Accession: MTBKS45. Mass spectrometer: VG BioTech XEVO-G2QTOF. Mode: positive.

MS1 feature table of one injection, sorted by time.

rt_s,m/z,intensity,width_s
660,397.234,4.6e2,1
660,149.927,4.6e2,1
660,183.150,4.5e2,2
660,702.523,4.2e2,1
660,511.440,3.7e2,1
660,497.427,5.0e2,1
660,320.287,4.0e2,2
660,297.082,3.4e2,1
660,364.343,5.8e2,2
660,391.279,5.8e2,3
660,133.084,5.1e2,2
660,466.379,4.4e2,1
660,382.312,4.3e2,1
660,223.065,3.4e2,1
661,380.336,8.2e2,1
661,445.117,7.8e2,1
661,394.352,7.0e2,2
661,354.284,5.0e2,1
661,275.260,4.7e2,1
661,182.189,4.1e2,4
661,167.106,3.8e2,1
661,409.371,5.1e2,1
661,263.233,5.1e2,1
661,702.532,4.2e2,2
661,157.135,7.4e2,1
661,190.955,7.0e2,1
661,124.089,5.3e2,2
661,283.269,5.7e2,1
661,267.169,3.5e2,0
661,382.318,6.2e2,2
661,658.506,5.6e2,1
661,114.090,4.9e2,1
661,378.360,4.3e2,2
661,378.332,3.5e2,1
662,199.180,4.7e2,3
662,354.286,5.8e2,2
662,571.460,5.7e2,1
662,439.388,3.7e2,1
662,658.516,7.0e2,1
662,527.434,6.9e2,1
662,621.271,3.5e2,1
662,191.180,7.0e2,1
662,188.958,6.9e2,3
662,467.411,4.7e2,2
662,279.234,4.4e2,1
662,512.419,3.6e2,2
662,436.295,5.9e2,2
662,289.254,5.2e2,1
662,279.162,4.2e2,3
662,511.434,3.8e2,1
662,427.250,3.5e2,1
662,251.167,3.3e2,1
662,317.211,7.8e2,3
662,598.488,6.8e2,1
662,316.200,6.6e2,2
662,197.118,5.6e2,1
662,233.157,5.0e2,1
662,468.396,3.8e2,1
662,383.257,3.8e2,2
663,443.243,4.2e2,3
663,164.116,3.8e2,1
663,395.258,3.8e2,1
663,289.183,7.0e2,2
663,352.320,6.3e2,1
663,249.149,4.9e2,3
663,103.957,4.7e2,5
663,331.194,4.1e2,1
663,182.127,8.2e2,4
663,382.254,5.0e2,1
663,399.256,4.2e2,3
663,598.468,3.3e2,1
663,125.060,8.1e2,1
663,582.402,6.8e2,1
663,190.958,6.6e2,6
663,237.149,5.7e2,2
663,291.196,5.6e2,1
663,663.434,4.1e2,2
663,237.171,3.4e2,1
663,634.421,6.0e2,1
663,341.209,5.8e2,2
663,352.325,5.0e2,1
663,509.409,4.5e2,1
663,408.261,4.3e2,2
663,614.393,3.4e2,1
663,299.201,8.3e2,2
663,633.424,6.2e2,1
663,643.402,5.6e2,3
663,483.408,7.9e2,2
663,394.350,4.0e2,1
663,588.416,3.9e2,2
663,397.241,3.5e2,2
663,199.186,3.3e2,1
663,250.159,4.0e2,2
664,598.491,5.7e2,1
664,423.385,7.1e2,3
664,408.368,4.5e2,2
664,511.435,7.0e2,1
664,527.429,5.9e2,1
664,299.198,5.4e2,1
664,182.190,5.1e2,1
